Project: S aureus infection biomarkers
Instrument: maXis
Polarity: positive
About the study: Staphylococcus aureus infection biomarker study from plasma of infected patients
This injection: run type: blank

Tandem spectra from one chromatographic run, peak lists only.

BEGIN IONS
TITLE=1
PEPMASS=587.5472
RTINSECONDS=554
558.0162 15
587.5504 100
END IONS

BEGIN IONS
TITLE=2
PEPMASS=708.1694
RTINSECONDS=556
184.0721 27
223.0623 7
225.0587 6
299.0630 6
300.0616 7
301.0582 9
355.0692 8
356.0686 9
357.0668 12
358.0673 11
359.0659 5
360.0278 5
361.0250 7
708.1699 100
END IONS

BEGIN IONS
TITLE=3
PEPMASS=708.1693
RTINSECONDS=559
184.0731 100
185.0755 20
225.0557 11
286.9998 7
299.0623 9
300.0614 11
301.0440 5
356.0706 14
357.0657 12
358.0693 13
359.0336 6
361.0322 8
375.0752 6
708.1704 89
END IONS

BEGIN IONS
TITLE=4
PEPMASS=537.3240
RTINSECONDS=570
147.1155 8
225.0442 6
253.0410 92
254.0467 15
271.0524 7
282.2785 30
283.2838 7
309.1030 100
310.1048 22
327.1125 6
365.1640 99
366.1688 24
421.2249 16
499.2701 15
END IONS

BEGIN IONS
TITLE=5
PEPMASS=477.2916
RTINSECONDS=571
147.1171 7
167.0737 7
177.0114 7
251.0524 7
253.0405 100
254.0515 6
271.0509 4
309.1039 32
310.1107 5
327.1087 5
365.1677 15
366.1697 4
END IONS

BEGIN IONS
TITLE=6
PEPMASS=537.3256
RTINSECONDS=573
253.0431 40
256.2625 6
281.2973 13
282.2794 100
283.2817 17
284.2968 7
299.3044 7
300.3053 10
307.1082 7
309.1025 57
363.1764 8
365.1667 47
366.1613 10
499.2666 12
END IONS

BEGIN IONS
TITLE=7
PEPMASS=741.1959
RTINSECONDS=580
149.0441 11
167.0546 37
184.0733 15
225.0415 21
239.0934 35
281.0510 15
299.0602 100
300.0607 27
301.0578 11
344.9754 16
355.0691 16
359.0272 47
360.0275 14
415.0364 21
END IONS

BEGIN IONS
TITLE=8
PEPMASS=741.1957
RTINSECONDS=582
149.0440 17
167.0543 42
184.0717 10
225.0419 25
239.0941 33
281.0496 14
299.0605 100
300.0609 23
301.0585 10
344.9745 16
355.0691 14
359.0271 49
360.0278 13
415.0346 18
END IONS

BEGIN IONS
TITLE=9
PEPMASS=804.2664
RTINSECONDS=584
146.9809 12
184.0719 100
621.4833 12
623.4980 4
747.4962 4
END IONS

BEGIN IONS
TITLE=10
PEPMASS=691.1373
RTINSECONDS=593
86.0950 4
184.0721 48
223.0632 9
224.0598 4
225.0592 5
227.0361 4
285.0013 3
299.0661 6
300.0635 5
301.0596 6
355.0638 7
356.0786 5
357.0658 4
691.1379 100
END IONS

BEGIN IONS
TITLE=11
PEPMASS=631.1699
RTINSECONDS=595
224.0625 8
225.0413 12
227.0363 10
262.2544 8
299.0639 13
300.0585 6
301.0565 14
355.0613 6
356.0681 9
357.0658 20
358.0610 7
360.0298 7
361.0209 8
631.1726 100
END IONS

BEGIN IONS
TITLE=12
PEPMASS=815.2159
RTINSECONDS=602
167.0547 40
184.0715 100
225.0415 26
239.0943 57
240.0975 11
285.0085 18
299.0607 65
300.0617 20
344.9763 14
355.0667 89
356.0690 26
357.0647 16
359.0288 24
415.0389 15
END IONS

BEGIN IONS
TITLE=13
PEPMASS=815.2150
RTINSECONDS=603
167.0540 45
184.0714 25
225.0424 22
239.0939 67
240.0936 13
285.0082 33
299.0601 84
300.0615 20
344.9744 12
355.0682 100
356.0699 29
357.0667 12
359.0273 32
415.0372 16
END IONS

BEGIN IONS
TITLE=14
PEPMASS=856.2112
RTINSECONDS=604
223.0630 10
285.0121 10
299.0582 12
300.0620 12
301.0591 15
355.0688 32
356.0697 25
357.0637 32
358.0623 18
359.0296 13
360.0267 9
361.0245 16
431.0839 9
856.2056 100
END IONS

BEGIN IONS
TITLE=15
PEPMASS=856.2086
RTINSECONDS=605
184.0724 10
224.0611 10
299.0611 18
300.0606 9
355.0683 27
356.0679 31
357.0685 39
358.0659 16
359.0265 13
359.0587 14
360.0262 11
361.0260 18
431.0852 11
856.2070 100
END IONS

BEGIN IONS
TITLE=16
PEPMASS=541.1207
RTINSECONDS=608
149.0465 1
167.0545 5
281.2988 2
282.2836 5
283.2775 3
299.0620 5
300.0623 4
301.0582 8
302.0554 3
346.9775 2
417.0256 2
538.4962 1
539.2294 1
541.1184 100
END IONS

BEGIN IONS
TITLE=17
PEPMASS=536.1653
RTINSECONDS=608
149.0447 14
167.0551 35
225.0400 9
239.0929 17
281.0497 27
282.0511 7
282.2785 23
299.0610 100
300.0609 29
301.0596 12
344.9776 15
345.9755 6
359.0264 12
415.0359 15
END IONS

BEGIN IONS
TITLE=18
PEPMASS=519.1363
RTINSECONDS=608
149.0441 15
167.0551 41
168.0563 7
223.0605 6
225.0429 13
239.0912 17
281.0497 17
282.0468 6
283.0317 10
299.0608 100
300.0599 21
301.0514 6
344.9749 18
359.0223 9
END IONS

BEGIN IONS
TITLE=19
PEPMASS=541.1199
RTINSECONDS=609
167.0559 3
282.2844 1
283.0493 1
283.2804 1
299.0611 3
300.0628 3
301.0619 5
302.0559 2
303.0599 1
345.9772 1
346.9752 2
347.9771 1
417.0321 1
541.1200 100
END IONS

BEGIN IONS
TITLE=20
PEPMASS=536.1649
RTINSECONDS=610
149.0430 12
167.0538 35
168.0573 5
223.0634 6
225.0424 7
239.0945 12
281.0499 12
282.2786 11
299.0604 100
300.0623 24
301.0595 11
344.9725 18
359.0261 11
415.0359 11
END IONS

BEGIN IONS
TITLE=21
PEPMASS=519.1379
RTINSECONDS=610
147.0641 6
149.0448 13
167.0542 51
168.0537 9
221.0827 6
225.0391 19
239.0932 9
281.0502 20
283.0315 11
299.0593 100
300.0580 24
301.0611 13
344.9740 27
359.0195 7
END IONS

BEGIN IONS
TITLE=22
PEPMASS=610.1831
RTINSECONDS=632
149.0430 12
167.0546 37
221.0830 15
239.0934 63
240.0934 12
285.0086 55
286.0085 12
299.0601 55
300.0604 16
303.0190 11
355.0683 100
356.0694 32
357.0654 18
418.9927 23
END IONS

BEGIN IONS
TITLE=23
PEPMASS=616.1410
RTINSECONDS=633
167.0547 21
239.0933 29
240.0934 16
241.0913 19
285.0100 17
287.0069 24
299.0599 20
300.0614 16
301.0593 38
356.0716 26
357.0666 50
358.0638 35
359.0647 23
616.1414 100
END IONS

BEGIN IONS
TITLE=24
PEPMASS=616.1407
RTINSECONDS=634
167.0546 17
239.0951 22
240.0937 14
241.0928 25
287.0060 24
300.0631 13
301.0585 28
355.0717 13
356.0669 17
357.0663 35
358.0662 27
420.9960 11
421.9920 11
616.1408 100
END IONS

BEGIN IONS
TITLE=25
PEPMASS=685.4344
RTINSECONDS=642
685.3077 1
685.4341 100
END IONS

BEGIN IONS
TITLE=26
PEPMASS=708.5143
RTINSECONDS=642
327.0728 5
439.2109 17
495.2623 78
496.2560 16
496.2764 19
497.2759 8
551.3304 100
552.3277 32
553.3419 6
607.3904 63
608.3874 20
609.3997 5
663.4461 35
664.4513 22
END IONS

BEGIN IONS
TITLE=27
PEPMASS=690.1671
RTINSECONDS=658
167.0541 29
169.0506 28
225.0381 56
239.0965 33
240.0919 33
241.0934 31
357.0665 32
358.0685 26
359.0256 39
360.0330 29
361.0245 63
362.0246 45
431.0826 31
690.1573 100
END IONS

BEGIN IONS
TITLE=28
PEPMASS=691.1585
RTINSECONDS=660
184.0645 6
223.0615 11
225.0425 7
226.0486 6
227.0376 12
241.0882 7
301.0561 9
359.0331 16
361.0256 21
362.0234 18
420.9916 9
689.0524 12
689.1611 100
691.1555 53
END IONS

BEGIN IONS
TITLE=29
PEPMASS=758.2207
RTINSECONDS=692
149.0435 14
167.0540 36
184.0727 63
225.0409 19
239.0939 44
281.0507 21
299.0598 100
300.0620 36
301.0609 17
355.0669 20
359.0287 45
360.0290 15
415.0403 19
429.0850 19
END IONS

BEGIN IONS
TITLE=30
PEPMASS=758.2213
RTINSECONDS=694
149.0446 13
167.0525 30
184.0712 26
225.0424 28
239.0935 46
281.0488 12
299.0610 100
300.0596 22
344.9760 16
355.0685 32
359.0283 57
360.0248 13
415.0340 16
429.0934 15
END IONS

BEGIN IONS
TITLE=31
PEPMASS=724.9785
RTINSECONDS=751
582.0107 8
602.0225 9
622.0258 7
663.9457 6
681.9606 14
683.9515 21
685.9521 8
701.9620 100
702.9641 10
703.9660 38
704.9635 4
711.9580 13
713.9587 9
724.9765 8
END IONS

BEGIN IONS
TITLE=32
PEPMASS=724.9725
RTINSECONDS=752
582.0129 11
602.0195 10
622.0211 10
681.9560 11
683.9496 21
685.9474 11
701.8420 7
701.9573 100
702.9680 14
703.9565 44
704.9573 6
711.9549 21
713.9462 8
724.9741 7
END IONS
